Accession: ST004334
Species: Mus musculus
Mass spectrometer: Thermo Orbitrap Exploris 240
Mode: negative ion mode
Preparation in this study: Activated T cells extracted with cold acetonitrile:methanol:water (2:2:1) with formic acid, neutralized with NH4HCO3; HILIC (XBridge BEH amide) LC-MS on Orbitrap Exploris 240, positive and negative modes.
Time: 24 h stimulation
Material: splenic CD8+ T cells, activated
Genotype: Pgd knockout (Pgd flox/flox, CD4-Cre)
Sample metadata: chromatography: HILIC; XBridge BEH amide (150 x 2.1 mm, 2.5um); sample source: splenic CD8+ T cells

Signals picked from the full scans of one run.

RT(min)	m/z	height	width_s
1.85	208.077	3.3e4	6
1.87	473.282	5.7e5	8
1.87	534.303	4.0e5	9
1.87	465.304	3.3e5	9
1.87	98.949	1.4e5	10
1.87	344.978	9.3e4	8
1.87	506.271	8.5e4	8
1.87	421.226	7.6e4	8
1.87	321.211	7.0e4	9
1.87	229.083	6.8e4	6
1.87	207.070	4.5e4	7
1.87	245.096	3.9e4	7
1.87	230.987	3.5e4	8
1.87	100.946	3.4e4	10
1.89	456.274	2.9e5	8
1.89	294.983	2.9e5	8
1.89	309.175	2.7e5	8
1.89	215.038	1.7e5	10
1.89	312.973	1.2e5	8
1.89	279.164	1.1e5	8
1.89	280.117	8.3e4	13
1.89	248.990	8.3e4	10
1.89	337.206	8.3e4	9
1.89	283.075	7.7e4	5
1.89	268.983	7.3e4	8
1.89	499.149	6.8e4	10
1.89	216.075	6.0e4	5
1.89	569.265	5.8e4	8
1.89	362.968	5.3e4	8
1.89	381.231	4.7e4	12
1.89	493.320	4.6e4	7
1.89	513.165	4.4e4	12
1.89	157.872	4.2e4	4
1.89	659.249	4.2e4	8
1.89	498.285	4.2e4	8
1.89	121.322	3.6e4	7
1.89	323.190	3.5e4	8
1.91	89.024	7.1e5	27
1.91	201.023	4.7e5	10
1.91	465.289	3.2e5	7
1.91	250.145	1.7e5	8
1.91	353.199	1.4e5	8
1.91	202.079	1.0e5	13
1.91	218.986	9.4e4	8
1.91	181.917	8.9e4	36
1.91	262.976	8.7e4	9
1.91	353.214	7.6e4	7
1.91	135.929	7.5e4	24
1.91	199.007	6.3e4	10
1.91	334.978	5.7e4	8
1.91	258.036	5.2e4	5
1.91	500.300	5.1e4	9
1.91	217.018	4.7e4	20
1.91	337.054	3.9e4	8
1.91	495.336	3.4e4	8
1.92	235.841	7.6e5	47
1.92	557.201	5.7e5	4
1.92	281.125	2.7e5	12
1.92	278.097	2.3e5	5
1.92	467.305	1.5e5	8
1.92	249.150	1.4e5	8
1.92	337.185	1.3e5	8
1.92	351.126	1.1e5	8
1.92	164.901	1.1e5	5
1.92	183.013	1.0e5	7
1.92	290.083	9.4e4	4
1.92	307.146	8.2e4	7
1.92	200.986	8.2e4	12
1.92	168.989	7.9e4	7
1.92	397.226	7.3e4	7
1.92	215.067	7.1e4	6
1.92	259.118	6.9e4	10
1.92	180.877	5.8e4	4
1.92	212.979	5.7e4	8
1.92	437.257	5.6e4	7
1.92	395.150	5.3e4	10
1.92	409.166	4.7e4	10
1.92	585.196	4.5e4	6
1.92	105.920	4.1e4	10
1.92	291.091	4.0e4	4
1.92	251.836	3.9e4	15
1.92	77.793	3.8e4	7
1.92	351.160	3.4e4	9
1.94	237.839	6.9e5	47
1.94	116.929	5.9e5	23
1.94	315.137	3.5e5	7
1.94	267.813	2.7e5	15
1.94	269.812	2.4e5	16
1.94	353.048	2.3e5	16
1.94	179.919	2.2e5	23
1.94	135.945	2.2e5	7
1.94	226.018	2.0e5	12
1.94	323.169	1.7e5	7
1.94	229.054	1.4e5	8
1.94	283.138	1.4e5	7
1.94	277.145	1.0e5	7
1.94	485.134	8.3e4	10
1.94	137.941	7.3e4	7
1.94	162.982	5.4e4	8
1.94	278.635	4.1e4	5
1.94	266.101	4.0e4	6
1.94	441.252	3.7e4	7
1.96	434.308	3.5e5	6
1.96	162.903	2.7e5	17
1.96	203.002	2.7e5	16
1.96	283.111	2.0e5	7
1.96	295.138	7.1e4	7
1.96	227.692	6.6e4	12
1.96	406.277	5.0e4	6
1.96	325.150	4.4e4	7
1.96	339.163	3.6e4	7
1.96	253.834	3.6e4	15
1.96	118.993	3.3e4	8
1.98	180.879	4.1e5	12
1.98	307.159	2.7e5	6
1.98	270.026	9.6e4	8
1.98	181.054	8.6e4	7
1.98	230.013	6.7e4	12
1.98	267.109	5.7e4	6
1.98	248.080	5.2e4	6
1.98	355.194	3.6e4	7
1.98	397.205	3.4e4	7
2.00	297.244	3.9e5	6
2.00	277.018	2.8e5	8
2.00	212.002	1.9e5	9
2.00	236.096	6.7e4	6
2.00	213.964	6.6e4	10
2.00	399.220	6.6e4	6
2.00	147.912	6.5e4	17
2.00	211.134	5.9e4	10
2.00	341.178	5.6e4	7
2.00	209.082	5.3e4	6
2.00	179.071	3.6e4	8
2.00	310.016	3.5e4	8
2.02	269.213	3.2e5	7
2.02	223.134	1.3e5	8
2.02	287.106	6.8e4	5
2.02	327.164	6.4e4	8
2.02	283.228	4.7e4	5
2.04	242.013	3.8e5	11
2.04	253.145	2.5e5	8
2.04	239.997	1.8e5	9
2.04	184.991	5.0e4	9
2.04	164.891	4.1e4	5
2.07	116.907	4.1e5	8
2.07	118.904	4.0e5	8
2.07	129.056	3.3e5	9
2.07	162.894	1.3e5	7
2.07	160.897	1.2e5	7
2.07	120.901	1.2e5	5
2.07	211.053	6.7e4	7
2.07	146.911	5.0e4	16
2.07	348.256	4.3e4	5
2.07	388.252	3.9e4	5
2.07	156.067	3.9e4	7
2.09	239.129	5.9e5	5
2.09	215.838	4.1e5	31
2.09	239.149	2.9e5	5
2.09	217.836	1.8e5	29
2.09	282.021	1.7e5	5
2.09	393.040	8.2e4	7
2.09	240.138	7.0e4	7
2.09	195.139	6.8e4	7
2.09	413.200	6.4e4	7
2.09	479.305	3.8e4	5
2.09	247.029	3.4e4	7
2.11	280.622	3.5e5	5
2.11	320.191	2.2e5	4
2.11	320.227	7.4e4	5
2.11	423.420	4.2e4	5
2.11	203.120	3.8e4	5
2.13	248.080	7.1e5	7
2.13	225.133	4.8e5	5
2.13	207.012	1.7e5	5
2.13	381.373	8.4e4	7
2.13	367.064	8.0e4	5
2.13	451.273	7.1e4	5
2.13	409.404	5.5e4	5
2.13	341.268	5.2e4	7
2.13	395.389	4.6e4	8
2.16	299.260	4.8e5	5
2.16	483.169	3.6e5	6
2.16	125.900	3.4e5	9
2.16	241.072	1.6e5	5
2.16	367.357	1.2e5	6
2.16	199.007	1.1e5	6
2.16	285.244	1.1e5	5
2.16	408.134	9.9e4	9
2.16	313.239	9.4e4	5
2.16	353.341	9.1e4	6
2.18	325.312	1.9e5	6
2.18	137.025	1.2e5	6
2.18	387.326	1.1e5	5
2.18	419.256	7.4e4	6
2.18	256.919	5.4e4	6
2.20	359.294	7.1e5	6
2.20	119.017	6.6e5	64
2.20	84.951	5.9e5	7
2.20	283.243	3.1e5	9
2.20	339.325	2.6e5	7
2.20	365.341	2.4e5	5
2.20	566.137	1.8e5	5
2.20	256.029	9.7e4	7
2.20	363.325	7.7e4	5
2.20	391.224	6.3e4	5
2.20	157.872	4.8e4	13
2.22	333.280	6.0e5	4
2.22	357.278	2.7e5	4
2.22	368.262	2.5e5	4
2.22	189.104	2.1e5	7
2.22	118.005	2.1e5	49
2.22	232.024	1.9e5	5
2.22	337.312	1.9e5	5
2.22	379.215	1.5e5	5
2.22	313.286	1.4e5	5
2.22	285.255	1.3e5	5
2.22	251.129	1.2e5	8
2.22	268.852	1.0e5	23
2.22	270.850	9.5e4	23
2.22	162.982	6.5e4	6
2.22	323.296	4.5e4	6
2.22	249.808	3.3e4	15
2.23	717.298	7.2e5	7
2.23	73.029	4.0e5	29
2.23	335.153	3.6e5	5
2.23	668.282	3.1e5	6
2.23	405.242	3.0e5	4
2.23	72.701	2.8e5	5
2.23	347.258	2.8e5	6
2.23	125.900	2.4e5	17
2.23	243.197	2.3e5	6
2.23	433.273	2.0e5	4
2.23	670.298	1.8e5	4
2.23	640.251	1.2e5	3
2.23	686.293	1.1e5	5
2.23	235.953	1.1e5	9
2.23	127.897	1.1e5	20
2.23	570.209	8.4e4	5
2.23	100.934	7.2e4	6
2.23	356.744	6.7e4	3
2.23	306.769	6.5e4	19
2.23	83.025	4.5e4	8
2.23	456.274	4.0e4	4
2.25	328.232	7.5e5	4
2.25	301.218	7.2e5	5
2.25	295.264	6.8e5	5
2.25	623.201	4.8e5	5
2.25	269.140	4.8e5	7
2.25	284.256	4.8e5	4
2.25	686.196	4.4e5	5
2.25	188.096	3.1e5	5
2.25	388.154	2.8e5	6
2.25	372.196	2.5e5	4
2.25	689.267	2.2e5	7
2.25	489.325	2.0e5	4
2.25	377.199	1.8e5	6
2.25	293.249	1.5e5	4
2.25	231.943	1.4e5	16
2.27	553.520	3.2e5	5
2.27	563.505	2.9e5	4
2.27	339.925	2.7e5	16
2.27	70.816	2.3e5	6
2.27	186.905	2.0e5	4
2.27	239.838	1.6e5	38
2.27	251.202	1.5e5	8
2.27	377.235	1.3e5	6
2.27	162.940	1.3e5	14
2.27	110.976	1.3e5	16
2.27	343.284	1.2e5	5
2.27	167.932	1.1e5	9
2.27	338.929	8.2e4	6
2.27	324.774	7.0e4	16
2.28	525.489	6.1e5	4
2.28	249.186	3.4e5	5
2.28	299.259	2.7e5	6
2.28	535.473	2.5e5	4
2.28	341.002	2.3e5	9
2.28	721.290	2.1e5	6
2.28	914.535	2.1e5	5
2.28	654.284	2.0e5	4
2.28	300.201	2.0e5	4
2.28	672.274	1.7e5	5
2.28	115.921	1.5e5	5
2.28	344.279	1.1e5	7
2.30	700.325	7.4e5	7
2.30	256.243	7.1e5	6
2.30	703.299	6.5e5	6
2.30	753.280	6.5e5	6
2.30	182.046	5.7e5	9
2.30	171.103	4.9e5	5
2.30	675.268	4.5e5	6
2.30	461.293	3.9e5	4
2.30	315.254	3.7e5	5
2.30	735.269	3.6e5	6
2.30	750.305	3.6e5	6
2.30	286.185	3.6e5	4
2.30	258.240	3.3e5	4
2.30	187.098	3.1e5	5
2.30	409.089	3.1e5	5
2.30	732.295	2.8e5	7
2.30	434.308	2.6e5	5
2.30	968.225	2.5e5	6
2.30	868.512	2.5e5	4
2.30	886.504	2.4e5	4
2.30	239.201	2.2e5	7
2.30	344.164	2.2e5	5
2.30	375.256	1.9e5	5
2.30	346.162	1.7e5	4
2.30	312.291	1.6e5	8
2.30	254.249	1.6e5	6
2.30	353.037	1.6e5	6
2.30	337.237	1.4e5	5
2.30	499.379	1.3e5	4
2.30	707.237	1.3e5	6
2.30	253.889	1.3e5	8
2.30	693.259	1.3e5	5
2.30	735.289	1.2e5	5
2.30	341.268	1.2e5	5
2.30	166.016	1.1e5	10
2.30	244.807	1.1e5	18
2.30	458.399	1.1e5	5
2.30	704.263	1.0e5	6
2.30	244.897	9.8e4	8
2.30	248.803	9.7e4	7
2.30	152.919	7.7e4	9
2.30	183.037	7.3e4	13
2.30	716.317	6.1e4	7
2.32	690.284	7.5e5	7
2.32	482.294	7.1e5	5
2.32	156.963	5.9e5	25
2.32	483.441	5.2e5	4
2.32	894.207	4.6e5	5
2.32	497.457	4.2e5	4
2.32	734.310	3.2e5	5
2.32	725.248	3.1e5	5
2.32	351.032	3.0e5	6
2.32	737.285	2.8e5	6
2.32	343.226	2.6e5	7
2.32	717.278	2.6e5	5
2.32	722.273	1.9e5	6
2.32	301.238	1.8e5	5
2.32	224.871	1.7e5	13
2.32	188.904	1.5e5	13
2.32	767.259	1.5e5	4
2.32	203.087	1.4e5	5
2.32	326.772	1.3e5	18
2.32	550.334	1.1e5	9
2.32	359.013	9.5e4	18
2.32	303.997	8.5e4	19
2.33	718.315	5.3e5	10
2.33	695.313	4.4e5	6
2.33	161.914	4.1e5	12
2.33	387.096	3.7e5	6
2.33	277.181	3.1e5	4
2.33	698.288	1.9e5	5
2.33	501.944	1.6e5	4
2.33	706.279	1.3e5	7
2.33	150.921	1.3e5	17
2.33	155.874	1.2e5	27
2.33	251.890	1.2e5	14
2.33	512.985	1.2e5	4
2.33	477.027	1.1e5	5
2.33	535.905	9.8e4	4
2.33	497.950	8.9e4	4
2.33	357.936	7.9e4	19
2.35	123.902	6.8e5	26
2.35	225.186	4.0e5	6
2.35	277.018	4.0e5	6
2.35	245.895	3.8e5	17
2.35	407.294	3.5e5	7
2.35	499.947	1.9e5	4
2.35	496.972	1.8e5	7
2.35	463.011	1.8e5	6
2.35	408.133	1.5e5	5
2.35	179.038	1.4e5	31
2.35	465.986	1.4e5	3
2.35	283.228	1.2e5	7
2.35	500.966	1.2e5	5
2.35	510.988	1.1e5	5
2.35	467.005	9.3e4	4
2.35	263.023	8.8e4	9
2.35	461.363	7.7e4	4
2.35	430.014	6.7e4	5
2.36	524.111	7.1e5	7
2.36	356.170	4.2e5	4
2.36	319.228	3.7e5	7
2.36	354.299	3.1e5	6
2.36	255.630	2.0e5	5
2.36	222.874	1.7e5	15
2.36	258.153	1.5e5	4
2.36	345.241	1.4e5	10
2.36	445.367	1.2e5	5
2.36	461.014	1.0e5	4
2.36	288.619	8.9e4	4
2.36	303.048	7.5e4	14
2.36	368.315	6.4e4	4
2.38	124.984	3.9e5	16
2.38	326.270	3.3e5	7
2.38	407.246	2.8e5	6
2.38	359.221	2.4e5	6
